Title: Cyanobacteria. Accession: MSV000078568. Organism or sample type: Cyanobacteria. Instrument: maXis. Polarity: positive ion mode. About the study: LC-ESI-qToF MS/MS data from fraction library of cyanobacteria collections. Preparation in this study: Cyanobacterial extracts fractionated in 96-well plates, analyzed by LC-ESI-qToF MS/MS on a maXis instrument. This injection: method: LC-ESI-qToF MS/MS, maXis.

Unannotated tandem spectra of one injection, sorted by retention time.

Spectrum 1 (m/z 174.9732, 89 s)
97.9933 (rel. int. 44)
98.9912 (rel. int. 8)
105.0086 (rel. int. 8)
106.9613 (rel. int. 9)
106.9988 (rel. int. 73)
107.9971 (rel. int. 27)
109.0026 (rel. int. 6)
113.9405 (rel. int. 8)
114.1148 (rel. int. 13)
114.9924 (rel. int. 8)
115.0202 (rel. int. 6)
115.9827 (rel. int. 7)
116.0052 (rel. int. 100)
116.9710 (rel. int. 7)
117.0034 (rel. int. 9)
118.9487 (rel. int. 7)
125.0126 (rel. int. 10)
125.9695 (rel. int. 8)
136.9247 (rel. int. 7)
137.0020 (rel. int. 17)
137.9998 (rel. int. 7)
138.9508 (rel. int. 4)
146.0071 (rel. int. 45)
147.0065 (rel. int. 19)
148.0774 (rel. int. 9)
155.1075 (rel. int. 9)
156.9644 (rel. int. 15)
158.0012 (rel. int. 14)
158.1240 (rel. int. 6)
167.0304 (rel. int. 8)
173.0357 (rel. int. 7)
173.0854 (rel. int. 6)
174.9720 (rel. int. 47)

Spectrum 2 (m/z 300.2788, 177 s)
140.1415 (rel. int. 18)
141.1478 (rel. int. 5)
151.0493 (rel. int. 6)
157.1292 (rel. int. 5)
171.1216 (rel. int. 7)
179.0590 (rel. int. 7)
179.9684 (rel. int. 6)
196.9339 (rel. int. 8)
210.1530 (rel. int. 5)
220.1036 (rel. int. 8)
221.0730 (rel. int. 5)
221.1180 (rel. int. 5)
223.0966 (rel. int. 10)
223.1856 (rel. int. 6)
227.1847 (rel. int. 5)
231.1346 (rel. int. 5)
235.1704 (rel. int. 5)
236.2124 (rel. int. 5)
239.1027 (rel. int. 5)
241.0084 (rel. int. 5)
252.9687 (rel. int. 5)
258.0590 (rel. int. 5)
261.0699 (rel. int. 8)
263.7233 (rel. int. 6)
264.2346 (rel. int. 7)
268.0591 (rel. int. 6)
269.0833 (rel. int. 10)
270.0472 (rel. int. 6)
276.0161 (rel. int. 6)
285.0532 (rel. int. 6)
289.9126 (rel. int. 7)
292.2617 (rel. int. 7)
300.2781 (rel. int. 100)

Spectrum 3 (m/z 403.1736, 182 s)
109.1066 (rel. int. 10)
121.0687 (rel. int. 11)
123.1155 (rel. int. 9)
129.0983 (rel. int. 16)
146.0164 (rel. int. 11)
151.0348 (rel. int. 9)
155.0531 (rel. int. 10)
164.0702 (rel. int. 11)
175.1050 (rel. int. 9)
187.0075 (rel. int. 9)
191.0711 (rel. int. 10)
191.1014 (rel. int. 13)
197.0934 (rel. int. 9)
209.0468 (rel. int. 9)
217.0557 (rel. int. 11)
218.1949 (rel. int. 9)
227.0459 (rel. int. 9)
246.9400 (rel. int. 9)
257.1743 (rel. int. 10)
261.1170 (rel. int. 9)
281.0650 (rel. int. 11)
293.7310 (rel. int. 9)
295.0696 (rel. int. 10)
299.1277 (rel. int. 13)
312.1477 (rel. int. 12)
315.0978 (rel. int. 9)
323.1115 (rel. int. 13)
325.1233 (rel. int. 18)
341.1725 (rel. int. 12)
342.1786 (rel. int. 9)
359.1503 (rel. int. 15)
365.0754 (rel. int. 10)
382.2307 (rel. int. 11)
401.1548 (rel. int. 27)
401.3191 (rel. int. 13)
403.1694 (rel. int. 100)

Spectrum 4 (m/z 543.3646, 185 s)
159.1284 (rel. int. 8)
168.1127 (rel. int. 8)
175.1391 (rel. int. 12)
179.0875 (rel. int. 8)
204.0952 (rel. int. 9)
223.0996 (rel. int. 9)
239.0875 (rel. int. 8)
245.1515 (rel. int. 21)
259.1699 (rel. int. 9)
265.0828 (rel. int. 9)
282.1074 (rel. int. 9)
284.1460 (rel. int. 23)
286.0692 (rel. int. 9)
317.1881 (rel. int. 9)
319.2984 (rel. int. 9)
327.1112 (rel. int. 8)
329.1680 (rel. int. 11)
342.2112 (rel. int. 8)
343.2228 (rel. int. 43)
344.2209 (rel. int. 11)
357.2399 (rel. int. 8)
379.1280 (rel. int. 11)
383.2569 (rel. int. 10)
396.2603 (rel. int. 9)
398.2738 (rel. int. 8)
436.1964 (rel. int. 10)
455.2765 (rel. int. 14)
498.4942 (rel. int. 12)
498.9917 (rel. int. 8)
507.5027 (rel. int. 11)
509.3586 (rel. int. 16)
525.3411 (rel. int. 12)
526.2572 (rel. int. 12)
527.2256 (rel. int. 10)
541.3578 (rel. int. 18)
543.3623 (rel. int. 100)

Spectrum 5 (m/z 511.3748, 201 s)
137.1717 (rel. int. 7)
159.1225 (rel. int. 9)
164.0701 (rel. int. 5)
175.1460 (rel. int. 5)
199.9732 (rel. int. 5)
219.1071 (rel. int. 7)
223.1142 (rel. int. 5)
228.0825 (rel. int. 5)
228.8888 (rel. int. 6)
230.0435 (rel. int. 5)
245.1483 (rel. int. 9)
247.0943 (rel. int. 5)
248.1297 (rel. int. 6)
283.0606 (rel. int. 5)
288.9306 (rel. int. 6)
311.1284 (rel. int. 6)
337.2145 (rel. int. 6)
342.2474 (rel. int. 5)
352.2202 (rel. int. 5)
364.2403 (rel. int. 5)
374.9268 (rel. int. 6)
384.2562 (rel. int. 8)
400.2755 (rel. int. 6)
415.1959 (rel. int. 6)
423.2860 (rel. int. 25)
424.2852 (rel. int. 15)
434.1365 (rel. int. 5)
438.8561 (rel. int. 5)
459.1403 (rel. int. 5)
475.1551 (rel. int. 7)
475.1985 (rel. int. 6)
476.3461 (rel. int. 6)
493.3588 (rel. int. 7)
494.3693 (rel. int. 6)
509.3711 (rel. int. 10)
511.3733 (rel. int. 100)

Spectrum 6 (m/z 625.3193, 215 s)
147.1418 (rel. int. 5)
161.0556 (rel. int. 8)
189.0892 (rel. int. 5)
193.0820 (rel. int. 6)
205.1230 (rel. int. 6)
218.0421 (rel. int. 6)
239.0568 (rel. int. 6)
256.2113 (rel. int. 5)
261.1141 (rel. int. 17)
279.1600 (rel. int. 6)
283.2653 (rel. int. 7)
293.1378 (rel. int. 13)
299.0902 (rel. int. 6)
321.1559 (rel. int. 6)
325.2350 (rel. int. 6)
326.0375 (rel. int. 7)
327.2029 (rel. int. 5)
356.9090 (rel. int. 5)
371.1754 (rel. int. 9)
375.0197 (rel. int. 6)
375.1801 (rel. int. 11)
379.6591 (rel. int. 6)
389.0903 (rel. int. 5)
407.2007 (rel. int. 5)
416.2527 (rel. int. 6)
418.4198 (rel. int. 6)
422.7014 (rel. int. 5)
470.1709 (rel. int. 7)
493.2363 (rel. int. 16)
575.2736 (rel. int. 5)
591.3177 (rel. int. 17)
593.3472 (rel. int. 6)
610.2236 (rel. int. 6)
623.4060 (rel. int. 7)
623.6649 (rel. int. 6)
625.3166 (rel. int. 100)

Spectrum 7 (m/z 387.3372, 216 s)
99.0902 (rel. int. 4)
107.0829 (rel. int. 6)
111.0759 (rel. int. 4)
136.0761 (rel. int. 6)
143.0899 (rel. int. 6)
150.0664 (rel. int. 5)
151.0373 (rel. int. 4)
159.0739 (rel. int. 5)
169.0637 (rel. int. 4)
185.0124 (rel. int. 5)
187.0865 (rel. int. 5)
190.0656 (rel. int. 5)
191.0688 (rel. int. 6)
194.1704 (rel. int. 5)
195.1173 (rel. int. 5)
197.0291 (rel. int. 5)
211.0184 (rel. int. 5)
217.1819 (rel. int. 4)
223.0966 (rel. int. 4)
229.0999 (rel. int. 6)
230.0861 (rel. int. 5)
231.0532 (rel. int. 6)
232.1072 (rel. int. 5)
273.2336 (rel. int. 4)
287.2502 (rel. int. 9)
288.2491 (rel. int. 5)
309.1695 (rel. int. 6)
320.2344 (rel. int. 5)
340.0860 (rel. int. 5)
341.1412 (rel. int. 6)
357.1346 (rel. int. 6)
369.3246 (rel. int. 36)
370.3288 (rel. int. 8)
371.1808 (rel. int. 4)
378.7251 (rel. int. 6)
387.3365 (rel. int. 100)

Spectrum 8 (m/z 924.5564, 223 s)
128.1029 (rel. int. 3)
187.1245 (rel. int. 3)
223.9386 (rel. int. 3)
226.9479 (rel. int. 3)
285.2165 (rel. int. 8)
286.2231 (rel. int. 5)
307.1603 (rel. int. 4)
341.2434 (rel. int. 3)
344.0839 (rel. int. 3)
360.8904 (rel. int. 4)
367.1540 (rel. int. 3)
413.2750 (rel. int. 4)
454.2593 (rel. int. 3)
454.9409 (rel. int. 3)
492.3186 (rel. int. 3)
493.2827 (rel. int. 3)
507.3031 (rel. int. 5)
518.2790 (rel. int. 3)
520.3109 (rel. int. 3)
531.3279 (rel. int. 3)
533.0865 (rel. int. 3)
547.3445 (rel. int. 3)
567.4161 (rel. int. 4)
589.4149 (rel. int. 3)
623.3912 (rel. int. 3)
653.3956 (rel. int. 5)
655.4085 (rel. int. 3)
677.3809 (rel. int. 4)
677.9848 (rel. int. 5)
748.4139 (rel. int. 3)
766.5505 (rel. int. 3)
789.9893 (rel. int. 7)
878.5015 (rel. int. 3)
922.0109 (rel. int. 100)
923.0161 (rel. int. 18)
924.5476 (rel. int. 13)

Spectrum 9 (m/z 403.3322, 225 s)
87.0758 (rel. int. 2)
109.1025 (rel. int. 2)
117.0678 (rel. int. 2)
119.0856 (rel. int. 2)
120.0345 (rel. int. 2)
160.0721 (rel. int. 2)
162.8870 (rel. int. 2)
178.1470 (rel. int. 2)
187.1519 (rel. int. 2)
197.0069 (rel. int. 2)
203.1102 (rel. int. 2)
231.0986 (rel. int. 2)
256.1987 (rel. int. 2)
273.2316 (rel. int. 5)
279.1269 (rel. int. 2)
287.2497 (rel. int. 4)
288.1805 (rel. int. 2)
301.1481 (rel. int. 2)
325.3013 (rel. int. 2)
326.7208 (rel. int. 2)
327.2733 (rel. int. 2)
331.2187 (rel. int. 2)
359.1498 (rel. int. 4)
371.3044 (rel. int. 31)
372.3064 (rel. int. 13)
373.1375 (rel. int. 2)
373.3120 (rel. int. 2)
381.7758 (rel. int. 2)
382.2470 (rel. int. 2)
385.3203 (rel. int. 18)
386.3223 (rel. int. 6)
390.1826 (rel. int. 2)
400.3120 (rel. int. 2)
401.2277 (rel. int. 10)
401.3454 (rel. int. 2)
403.3313 (rel. int. 100)

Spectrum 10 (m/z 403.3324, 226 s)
107.0843 (rel. int. 4)
112.1012 (rel. int. 4)
133.0609 (rel. int. 4)
157.0546 (rel. int. 4)
163.0572 (rel. int. 3)
181.1319 (rel. int. 3)
187.0075 (rel. int. 4)
187.0768 (rel. int. 3)
208.0868 (rel. int. 3)
231.2438 (rel. int. 3)
236.0964 (rel. int. 3)
256.1126 (rel. int. 4)
259.2147 (rel. int. 3)
261.0863 (rel. int. 4)
263.0549 (rel. int. 3)
271.1214 (rel. int. 3)
273.2320 (rel. int. 8)
277.0908 (rel. int. 3)
287.2498 (rel. int. 12)
288.2592 (rel. int. 6)
300.1272 (rel. int. 3)
307.1849 (rel. int. 5)
314.6882 (rel. int. 3)
316.2899 (rel. int. 3)
331.9978 (rel. int. 3)
342.2149 (rel. int. 3)
345.2920 (rel. int. 6)
359.1365 (rel. int. 4)
371.3039 (rel. int. 27)
372.3091 (rel. int. 8)
373.3035 (rel. int. 4)
385.3194 (rel. int. 10)
386.1553 (rel. int. 3)
386.3262 (rel. int. 4)
401.2318 (rel. int. 14)
403.3324 (rel. int. 100)

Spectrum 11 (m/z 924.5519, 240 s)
116.0685 (rel. int. 3)
144.9912 (rel. int. 4)
159.1246 (rel. int. 4)
181.9819 (rel. int. 3)
273.1371 (rel. int. 3)
281.0852 (rel. int. 4)
285.2180 (rel. int. 5)
323.1041 (rel. int. 3)
355.2036 (rel. int. 4)
362.0634 (rel. int. 3)
379.2595 (rel. int. 3)
411.3817 (rel. int. 3)
425.2566 (rel. int. 3)
430.2844 (rel. int. 3)
433.2000 (rel. int. 4)
445.2293 (rel. int. 4)
453.2669 (rel. int. 6)
454.9450 (rel. int. 3)
467.2776 (rel. int. 4)
478.1230 (rel. int. 3)
491.3210 (rel. int. 3)
563.2846 (rel. int. 4)
565.9561 (rel. int. 4)
566.9594 (rel. int. 3)
615.4012 (rel. int. 3)
619.4099 (rel. int. 3)
630.0876 (rel. int. 3)
636.3900 (rel. int. 3)
677.9741 (rel. int. 10)
691.4128 (rel. int. 3)
789.9944 (rel. int. 5)
791.0699 (rel. int. 4)
870.0622 (rel. int. 3)
922.0093 (rel. int. 100)
923.0102 (rel. int. 22)
924.5467 (rel. int. 6)

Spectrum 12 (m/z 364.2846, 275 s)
104.9599 (rel. int. 10)
107.0830 (rel. int. 9)
109.0651 (rel. int. 10)
109.1067 (rel. int. 9)
123.1189 (rel. int. 9)
133.1051 (rel. int. 11)
137.0609 (rel. int. 10)
137.1323 (rel. int. 10)
158.9654 (rel. int. 9)
187.1547 (rel. int. 9)
205.0918 (rel. int. 11)
211.1269 (rel. int. 9)
215.1805 (rel. int. 9)
223.1385 (rel. int. 9)
226.9501 (rel. int. 9)
229.1963 (rel. int. 12)
230.1980 (rel. int. 9)
235.1282 (rel. int. 11)
248.2033 (rel. int. 13)
255.1136 (rel. int. 10)
257.1873 (rel. int. 9)
271.2472 (rel. int. 15)
272.1385 (rel. int. 9)
279.9723 (rel. int. 10)
286.3105 (rel. int. 10)
287.1241 (rel. int. 9)
307.1398 (rel. int. 9)
321.1382 (rel. int. 11)
329.1935 (rel. int. 11)
331.1831 (rel. int. 12)
332.1851 (rel. int. 9)
360.2339 (rel. int. 9)
361.0724 (rel. int. 10)
361.2339 (rel. int. 16)
362.2235 (rel. int. 15)
364.2866 (rel. int. 100)

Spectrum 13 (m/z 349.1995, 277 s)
107.0854 (rel. int. 5)
119.0881 (rel. int. 5)
123.0847 (rel. int. 6)
124.0049 (rel. int. 5)
131.0893 (rel. int. 4)
145.0921 (rel. int. 4)
145.1089 (rel. int. 8)
147.0757 (rel. int. 5)
157.0996 (rel. int. 5)
179.0727 (rel. int. 10)
185.0992 (rel. int. 4)
191.0713 (rel. int. 5)
200.0609 (rel. int. 4)
201.1207 (rel. int. 5)
216.1830 (rel. int. 6)
221.0651 (rel. int. 5)
231.1350 (rel. int. 6)
232.1073 (rel. int. 5)
235.1312 (rel. int. 4)
239.0631 (rel. int. 4)
241.1942 (rel. int. 4)
248.1208 (rel. int. 4)
248.1992 (rel. int. 4)
251.1693 (rel. int. 6)
255.2312 (rel. int. 5)
272.9994 (rel. int. 5)
273.1441 (rel. int. 4)
278.1535 (rel. int. 5)
279.1203 (rel. int. 5)
288.1299 (rel. int. 5)
302.0925 (rel. int. 4)
314.1943 (rel. int. 4)
318.1793 (rel. int. 4)
321.8608 (rel. int. 5)
347.1837 (rel. int. 5)
349.1984 (rel. int. 100)

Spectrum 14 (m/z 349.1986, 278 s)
137.1392 (rel. int. 5)
157.1034 (rel. int. 5)
159.0112 (rel. int. 4)
161.1011 (rel. int. 4)
164.0754 (rel. int. 4)
193.0820 (rel. int. 4)
206.1369 (rel. int. 4)
207.0173 (rel. int. 4)
207.1404 (rel. int. 7)
209.1447 (rel. int. 5)
211.1036 (rel. int. 5)
213.1240 (rel. int. 4)
213.1618 (rel. int. 4)
221.0502 (rel. int. 5)
222.1227 (rel. int. 7)
233.1363 (rel. int. 4)
237.1221 (rel. int. 5)
239.1768 (rel. int. 4)
251.1584 (rel. int. 4)
251.1899 (rel. int. 5)
253.1748 (rel. int. 5)
255.1707 (rel. int. 5)
273.1834 (rel. int. 5)
280.1453 (rel. int. 6)
287.1218 (rel. int. 9)
291.1580 (rel. int. 4)
291.2003 (rel. int. 5)
314.1907 (rel. int. 5)
329.1174 (rel. int. 5)
332.1974 (rel. int. 5)
338.7701 (rel. int. 4)
347.1818 (rel. int. 18)
347.2159 (rel. int. 9)
347.2820 (rel. int. 7)
347.6672 (rel. int. 6)
349.1995 (rel. int. 100)

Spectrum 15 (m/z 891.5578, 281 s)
129.1458 (rel. int. 7)
135.1166 (rel. int. 7)
170.0044 (rel. int. 8)
175.1393 (rel. int. 7)
201.1263 (rel. int. 8)
216.1214 (rel. int. 8)
236.1515 (rel. int. 7)
243.1671 (rel. int. 8)
266.8356 (rel. int. 7)
271.2004 (rel. int. 15)
273.1515 (rel. int. 7)
285.2141 (rel. int. 28)
331.2222 (rel. int. 8)
423.3564 (rel. int. 8)
435.2285 (rel. int. 8)
443.2497 (rel. int. 7)
451.2723 (rel. int. 8)
454.2675 (rel. int. 8)
473.3050 (rel. int. 8)
492.3039 (rel. int. 9)
493.2754 (rel. int. 12)
527.2896 (rel. int. 8)
534.3286 (rel. int. 11)
547.3320 (rel. int. 19)
565.8152 (rel. int. 10)
604.3184 (rel. int. 8)
645.3647 (rel. int. 7)
660.4001 (rel. int. 8)
691.4098 (rel. int. 12)
700.9817 (rel. int. 8)
723.5667 (rel. int. 7)
733.3864 (rel. int. 8)
771.5571 (rel. int. 8)
858.4136 (rel. int. 8)
889.5358 (rel. int. 11)
891.5580 (rel. int. 100)

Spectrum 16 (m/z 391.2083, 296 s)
143.0840 (rel. int. 12)
153.0522 (rel. int. 15)
161.1012 (rel. int. 11)
164.0780 (rel. int. 11)
166.0803 (rel. int. 12)
171.1014 (rel. int. 12)
175.0731 (rel. int. 15)
181.0882 (rel. int. 13)
182.0896 (rel. int. 12)
187.0757 (rel. int. 12)
191.0933 (rel. int. 11)
193.0858 (rel. int. 73)
194.0849 (rel. int. 22)
199.1154 (rel. int. 11)
205.0844 (rel. int. 24)
205.1210 (rel. int. 15)
233.1152 (rel. int. 75)
242.1286 (rel. int. 11)
245.1141 (rel. int. 100)
248.1313 (rel. int. 17)
249.1062 (rel. int. 22)
251.1112 (rel. int. 12)
263.1519 (rel. int. 14)
268.1508 (rel. int. 18)
275.1807 (rel. int. 13)
287.1657 (rel. int. 44)
289.1459 (rel. int. 16)
293.2016 (rel. int. 18)
303.1249 (rel. int. 16)
327.1576 (rel. int. 14)
329.9414 (rel. int. 11)
345.1659 (rel. int. 49)
348.6515 (rel. int. 14)
357.2000 (rel. int. 16)
389.2358 (rel. int. 15)
391.2072 (rel. int. 35)

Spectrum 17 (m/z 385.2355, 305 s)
60.9207 (rel. int. 6)
107.0520 (rel. int. 7)
136.9902 (rel. int. 5)
157.9999 (rel. int. 10)
159.0025 (rel. int. 7)
161.1059 (rel. int. 6)
184.1445 (rel. int. 7)
205.0946 (rel. int. 6)
207.0963 (rel. int. 6)
219.0073 (rel. int. 5)
219.1399 (rel. int. 6)
233.1638 (rel. int. 8)
242.0903 (rel. int. 6)
242.1131 (rel. int. 6)
250.0683 (rel. int. 5)
254.0973 (rel. int. 6)
257.0851 (rel. int. 6)
259.1700 (rel. int. 6)
266.9105 (rel. int. 6)
274.0889 (rel. int. 5)
278.1568 (rel. int. 5)
296.1204 (rel. int. 8)
299.2212 (rel. int. 9)
307.1803 (rel. int. 13)
309.2082 (rel. int. 6)
316.2155 (rel. int. 6)
323.1476 (rel. int. 7)
341.0563 (rel. int. 6)
342.7216 (rel. int. 6)
352.2059 (rel. int. 6)
370.6849 (rel. int. 6)
382.2598 (rel. int. 8)
383.1858 (rel. int. 7)
383.2154 (rel. int. 20)
383.2668 (rel. int. 7)
385.2345 (rel. int. 100)

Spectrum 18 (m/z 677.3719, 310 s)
86.8623 (rel. int. 7)
91.0557 (rel. int. 9)
107.9703 (rel. int. 8)
122.0665 (rel. int. 9)
171.1194 (rel. int. 7)
179.9872 (rel. int. 10)
193.0902 (rel. int. 11)
221.0412 (rel. int. 8)
263.1646 (rel. int. 9)
295.0901 (rel. int. 9)
313.2739 (rel. int. 9)
355.1813 (rel. int. 8)
357.1413 (rel. int. 8)
359.2325 (rel. int. 8)
367.1866 (rel. int. 8)
367.2514 (rel. int. 8)
370.1329 (rel. int. 9)
371.1675 (rel. int. 8)
372.2657 (rel. int. 15)
385.2249 (rel. int. 9)
409.1525 (rel. int. 8)
431.1769 (rel. int. 10)
465.3453 (rel. int. 8)
493.9143 (rel. int. 8)
504.5738 (rel. int. 9)
510.9107 (rel. int. 7)
515.3218 (rel. int. 16)
516.3183 (rel. int. 11)
535.2762 (rel. int. 10)
619.2538 (rel. int. 8)
634.9534 (rel. int. 7)
642.4531 (rel. int. 8)
643.3160 (rel. int. 10)
674.4647 (rel. int. 8)
675.4295 (rel. int. 10)
677.3698 (rel. int. 100)

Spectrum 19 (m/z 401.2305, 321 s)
146.0633 (rel. int. 7)
163.9939 (rel. int. 8)
177.0913 (rel. int. 7)
178.1008 (rel. int. 8)
179.0643 (rel. int. 13)
181.0844 (rel. int. 8)
189.0857 (rel. int. 10)
199.1076 (rel. int. 8)
207.0986 (rel. int. 20)
215.1804 (rel. int. 9)
219.0988 (rel. int. 35)
220.1067 (rel. int. 22)
227.1401 (rel. int. 12)
229.1215 (rel. int. 20)
245.1607 (rel. int. 10)
248.1345 (rel. int. 9)
257.1490 (rel. int. 7)
259.1317 (rel. int. 26)
259.2726 (rel. int. 7)
269.1552 (rel. int. 14)
273.1488 (rel. int. 10)
289.1714 (rel. int. 8)
299.1868 (rel. int. 8)
312.1761 (rel. int. 7)
314.1881 (rel. int. 37)
315.1865 (rel. int. 10)
325.1642 (rel. int. 9)
327.0627 (rel. int. 7)
331.1912 (rel. int. 9)
355.1870 (rel. int. 27)
356.1934 (rel. int. 8)
368.2518 (rel. int. 8)
383.2198 (rel. int. 10)
384.2272 (rel. int. 8)
398.1169 (rel. int. 7)
401.2281 (rel. int. 100)

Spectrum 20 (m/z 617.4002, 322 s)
121.0638 (rel. int. 10)
131.9795 (rel. int. 9)
135.0820 (rel. int. 9)
145.0262 (rel. int. 8)
173.0558 (rel. int. 8)
177.1681 (rel. int. 10)
187.0757 (rel. int. 9)
216.1127 (rel. int. 9)
227.1101 (rel. int. 12)
231.0926 (rel. int. 16)
249.1124 (rel. int. 13)
257.1141 (rel. int. 14)
258.1169 (rel. int. 9)
261.0724 (rel. int. 12)
275.1245 (rel. int. 13)
277.0923 (rel. int. 12)
290.1232 (rel. int. 8)
307.1572 (rel. int. 12)
313.2214 (rel. int. 10)
315.1864 (rel. int. 10)
323.1618 (rel. int. 11)
331.1870 (rel. int. 100)
331.2550 (rel. int. 8)
332.1884 (rel. int. 66)
334.2175 (rel. int. 10)
335.1605 (rel. int. 9)
347.1554 (rel. int. 9)
352.2731 (rel. int. 10)
360.1539 (rel. int. 10)
380.7149 (rel. int. 12)
399.2018 (rel. int. 8)
402.3016 (rel. int. 8)
433.1965 (rel. int. 8)
448.1956 (rel. int. 9)
581.3209 (rel. int. 8)
584.2566 (rel. int. 8)

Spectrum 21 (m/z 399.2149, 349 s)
95.0916 (rel. int. 9)
127.0914 (rel. int. 10)
131.0892 (rel. int. 8)
146.0356 (rel. int. 8)
159.1175 (rel. int. 13)
161.1389 (rel. int. 9)
179.0656 (rel. int. 35)
189.0843 (rel. int. 9)
214.0962 (rel. int. 8)
217.1190 (rel. int. 11)
219.0991 (rel. int. 57)
220.1035 (rel. int. 9)
227.1019 (rel. int. 28)
228.1083 (rel. int. 10)
228.1519 (rel. int. 9)
259.1306 (rel. int. 22)
267.1348 (rel. int. 13)
269.1504 (rel. int. 20)
275.1251 (rel. int. 13)
281.1547 (rel. int. 10)
299.1637 (rel. int. 11)
300.1612 (rel. int. 9)
303.1540 (rel. int. 12)
303.2106 (rel. int. 9)
312.1624 (rel. int. 11)
315.1499 (rel. int. 28)
326.2351 (rel. int. 8)
344.2982 (rel. int. 9)
353.1705 (rel. int. 15)
355.1901 (rel. int. 16)
373.1911 (rel. int. 9)
379.3001 (rel. int. 15)
380.3008 (rel. int. 12)
381.2086 (rel. int. 11)
383.2703 (rel. int. 9)
399.2150 (rel. int. 100)

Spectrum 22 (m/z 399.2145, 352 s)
179.0679 (rel. int. 18)
184.1471 (rel. int. 4)
203.1013 (rel. int. 5)
215.1073 (rel. int. 5)
218.1275 (rel. int. 15)
219.1000 (rel. int. 12)
225.1616 (rel. int. 5)
226.1337 (rel. int. 7)
229.1242 (rel. int. 5)
233.1113 (rel. int. 6)
250.1241 (rel. int. 7)
253.1938 (rel. int. 4)
257.1074 (rel. int. 4)
259.1315 (rel. int. 16)
260.1343 (rel. int. 7)
267.1360 (rel. int. 24)
268.1354 (rel. int. 8)
269.1541 (rel. int. 5)
274.1476 (rel. int. 6)
275.1228 (rel. int. 5)
301.1427 (rel. int. 7)
311.1652 (rel. int. 6)
314.1827 (rel. int. 11)
315.1591 (rel. int. 10)
325.1775 (rel. int. 7)
331.1820 (rel. int. 4)
353.1715 (rel. int. 15)
354.1725 (rel. int. 8)
355.1862 (rel. int. 14)
357.1648 (rel. int. 5)
381.2031 (rel. int. 5)
382.2085 (rel. int. 6)
383.2159 (rel. int. 4)
397.3050 (rel. int. 8)
397.3449 (rel. int. 5)
399.2148 (rel. int. 100)

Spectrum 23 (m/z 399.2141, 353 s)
159.0813 (rel. int. 8)
171.1064 (rel. int. 5)
180.0771 (rel. int. 11)
207.0986 (rel. int. 8)
213.1232 (rel. int. 6)
215.1043 (rel. int. 7)
218.1264 (rel. int. 17)
219.0982 (rel. int. 22)
220.1032 (rel. int. 6)
227.1033 (rel. int. 10)
229.1211 (rel. int. 5)
229.1601 (rel. int. 6)
233.1168 (rel. int. 7)
243.1391 (rel. int. 10)
259.1320 (rel. int. 17)
260.1287 (rel. int. 10)
267.1349 (rel. int. 33)
268.1417 (rel. int. 16)
270.1521 (rel. int. 5)
272.1394 (rel. int. 7)
274.1555 (rel. int. 10)
275.1255 (rel. int. 6)
295.1619 (rel. int. 7)
311.1555 (rel. int. 10)
315.1533 (rel. int. 12)
319.2260 (rel. int. 8)
325.1826 (rel. int. 9)
329.1803 (rel. int. 7)
353.1736 (rel. int. 23)
355.1831 (rel. int. 10)
356.1889 (rel. int. 9)
381.1976 (rel. int. 6)
382.2125 (rel. int. 10)
383.2169 (rel. int. 10)
397.3116 (rel. int. 6)
399.2142 (rel. int. 100)

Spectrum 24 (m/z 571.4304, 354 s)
95.0857 (rel. int. 6)
115.0416 (rel. int. 6)
117.0720 (rel. int. 7)
153.9966 (rel. int. 8)
170.1055 (rel. int. 6)
176.9958 (rel. int. 5)
181.0836 (rel. int. 6)
190.1231 (rel. int. 6)
205.1970 (rel. int. 6)
228.0406 (rel. int. 6)
261.0379 (rel. int. 7)
265.2480 (rel. int. 6)
266.2635 (rel. int. 6)
273.1471 (rel. int. 8)
303.1205 (rel. int. 7)
310.2727 (rel. int. 6)
311.2621 (rel. int. 6)
315.1987 (rel. int. 6)
334.2963 (rel. int. 7)
336.3284 (rel. int. 8)
337.3427 (rel. int. 6)
339.1913 (rel. int. 6)
342.0638 (rel. int. 7)
369.1686 (rel. int. 7)
380.3153 (rel. int. 51)
381.3171 (rel. int. 8)
389.1686 (rel. int. 6)
393.2785 (rel. int. 6)
413.1647 (rel. int. 6)
416.1631 (rel. int. 5)
435.0165 (rel. int. 6)
439.3888 (rel. int. 9)
440.3996 (rel. int. 7)
506.8072 (rel. int. 6)
536.2713 (rel. int. 6)
571.4301 (rel. int. 100)

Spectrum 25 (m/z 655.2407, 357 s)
107.0933 (rel. int. 6)
145.0732 (rel. int. 6)
155.1078 (rel. int. 6)
161.0962 (rel. int. 6)
166.1343 (rel. int. 7)
205.0377 (rel. int. 6)
213.1097 (rel. int. 6)
235.1313 (rel. int. 6)
239.1956 (rel. int. 6)
246.1248 (rel. int. 6)
258.2930 (rel. int. 6)
259.1349 (rel. int. 6)
318.2256 (rel. int. 6)
333.1960 (rel. int. 6)
348.1762 (rel. int. 6)
350.1212 (rel. int. 6)
357.2073 (rel. int. 7)
358.2191 (rel. int. 7)
417.2295 (rel. int. 12)
469.1406 (rel. int. 10)
479.2257 (rel. int. 6)
504.3466 (rel. int. 6)
507.2157 (rel. int. 6)
509.1720 (rel. int. 6)
509.2413 (rel. int. 6)
523.1981 (rel. int. 9)
524.2207 (rel. int. 8)
533.1902 (rel. int. 6)
540.2359 (rel. int. 9)
551.2373 (rel. int. 8)
552.2191 (rel. int. 6)
553.2092 (rel. int. 7)
568.2330 (rel. int. 12)
619.4282 (rel. int. 6)
646.9163 (rel. int. 6)
655.2408 (rel. int. 100)

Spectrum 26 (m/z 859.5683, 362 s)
119.0812 (rel. int. 5)
167.0717 (rel. int. 5)
223.1561 (rel. int. 5)
226.9586 (rel. int. 6)
247.1340 (rel. int. 5)
271.2011 (rel. int. 16)
278.1765 (rel. int. 6)
285.2159 (rel. int. 12)
286.2173 (rel. int. 10)
325.2451 (rel. int. 10)
326.2413 (rel. int. 7)
360.1839 (rel. int. 5)
365.2786 (rel. int. 8)
398.2567 (rel. int. 7)
414.2693 (rel. int. 5)
450.3172 (rel. int. 6)
452.4865 (rel. int. 6)
464.2513 (rel. int. 8)
491.3146 (rel. int. 6)
531.3694 (rel. int. 6)
531.8605 (rel. int. 6)
533.3073 (rel. int. 7)
533.3428 (rel. int. 5)
545.3582 (rel. int. 7)
613.3876 (rel. int. 5)
627.4081 (rel. int. 5)
643.5585 (rel. int. 5)
653.4182 (rel. int. 5)
654.4395 (rel. int. 5)
701.0869 (rel. int. 6)
729.3547 (rel. int. 5)
779.5187 (rel. int. 6)
855.5983 (rel. int. 8)
856.6058 (rel. int. 10)
857.5522 (rel. int. 23)
859.5645 (rel. int. 100)

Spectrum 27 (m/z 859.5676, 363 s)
111.0088 (rel. int. 9)
219.1338 (rel. int. 8)
271.2031 (rel. int. 11)
285.2194 (rel. int. 26)
325.2462 (rel. int. 10)
339.2537 (rel. int. 9)
341.2461 (rel. int. 11)
345.1889 (rel. int. 8)
365.2783 (rel. int. 21)
366.2393 (rel. int. 9)
366.2758 (rel. int. 11)
418.2335 (rel. int. 13)
439.3913 (rel. int. 11)
463.3169 (rel. int. 10)
464.3173 (rel. int. 10)
465.2484 (rel. int. 9)
491.3085 (rel. int. 11)
492.3042 (rel. int. 10)
509.3199 (rel. int. 10)
533.3179 (rel. int. 28)
549.3453 (rel. int. 14)
573.3392 (rel. int. 9)
575.3710 (rel. int. 10)
602.4248 (rel. int. 10)
605.3242 (rel. int. 9)
613.3870 (rel. int. 21)
627.3987 (rel. int. 19)
642.4281 (rel. int. 11)
661.4407 (rel. int. 11)
673.3158 (rel. int. 10)
698.4405 (rel. int. 9)
771.4709 (rel. int. 9)
780.5299 (rel. int. 11)
855.6135 (rel. int. 10)
857.5610 (rel. int. 20)
859.5723 (rel. int. 100)

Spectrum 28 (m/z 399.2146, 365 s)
105.0693 (rel. int. 7)
117.0712 (rel. int. 7)
119.0863 (rel. int. 12)
143.0844 (rel. int. 8)
145.1003 (rel. int. 9)
147.1150 (rel. int. 14)
157.1027 (rel. int. 7)
173.1319 (rel. int. 8)
178.0966 (rel. int. 13)
179.0666 (rel. int. 11)
185.1340 (rel. int. 7)
203.1067 (rel. int. 7)
204.1120 (rel. int. 8)
213.1618 (rel. int. 9)
217.1179 (rel. int. 10)
219.1004 (rel. int. 29)
229.1207 (rel. int. 8)
230.1205 (rel. int. 7)
259.1304 (rel. int. 58)
260.1412 (rel. int. 8)
267.1331 (rel. int. 8)
275.1246 (rel. int. 7)
285.1425 (rel. int. 8)
299.1586 (rel. int. 10)
315.1540 (rel. int. 12)
321.2537 (rel. int. 7)
339.2694 (rel. int. 30)
341.2174 (rel. int. 8)
353.1719 (rel. int. 43)
354.1758 (rel. int. 15)
355.1694 (rel. int. 16)
381.2028 (rel. int. 11)
383.2177 (rel. int. 11)
393.7954 (rel. int. 7)
397.3102 (rel. int. 28)
399.2133 (rel. int. 100)

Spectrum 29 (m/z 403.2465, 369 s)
95.0528 (rel. int. 9)
167.0709 (rel. int. 14)
178.0985 (rel. int. 10)
179.0652 (rel. int. 8)
219.1001 (rel. int. 72)
220.1033 (rel. int. 26)
231.1297 (rel. int. 8)
234.1253 (rel. int. 11)
247.1659 (rel. int. 12)
259.1277 (rel. int. 8)
261.0831 (rel. int. 8)
271.1674 (rel. int. 9)
272.1942 (rel. int. 13)
273.1460 (rel. int. 8)
274.1552 (rel. int. 64)
275.1562 (rel. int. 15)
289.1510 (rel. int. 9)
291.1531 (rel. int. 12)
303.1535 (rel. int. 9)
314.1858 (rel. int. 9)
315.1544 (rel. int. 66)
316.1571 (rel. int. 12)
319.1243 (rel. int. 10)
330.1872 (rel. int. 8)
356.1572 (rel. int. 8)
371.2233 (rel. int. 12)
383.2106 (rel. int. 8)
384.2190 (rel. int. 13)
384.2726 (rel. int. 9)
385.2342 (rel. int. 29)
385.2690 (rel. int. 13)
387.2504 (rel. int. 41)
388.2445 (rel. int. 9)
400.2125 (rel. int. 13)
401.2313 (rel. int. 35)
403.2433 (rel. int. 100)

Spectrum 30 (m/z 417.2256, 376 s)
138.0870 (rel. int. 15)
177.0882 (rel. int. 19)
178.0970 (rel. int. 30)
179.0697 (rel. int. 16)
194.0937 (rel. int. 18)
199.0744 (rel. int. 16)
207.0981 (rel. int. 21)
219.0989 (rel. int. 100)
220.0999 (rel. int. 23)
221.1117 (rel. int. 26)
231.1407 (rel. int. 17)
233.1118 (rel. int. 28)
245.1131 (rel. int. 38)
246.1246 (rel. int. 38)
247.1279 (rel. int. 18)
251.0853 (rel. int. 21)
259.1307 (rel. int. 87)
260.1333 (rel. int. 21)
261.1436 (rel. int. 49)
273.1060 (rel. int. 21)
273.1450 (rel. int. 55)
275.1648 (rel. int. 20)
285.1467 (rel. int. 56)
286.1503 (rel. int. 29)
291.1177 (rel. int. 54)
299.1616 (rel. int. 23)
331.1470 (rel. int. 47)
332.1581 (rel. int. 21)
333.1689 (rel. int. 23)
371.1838 (rel. int. 43)
373.1962 (rel. int. 16)
381.3145 (rel. int. 20)
383.2188 (rel. int. 100)
384.2204 (rel. int. 33)
415.3157 (rel. int. 20)
417.2238 (rel. int. 59)
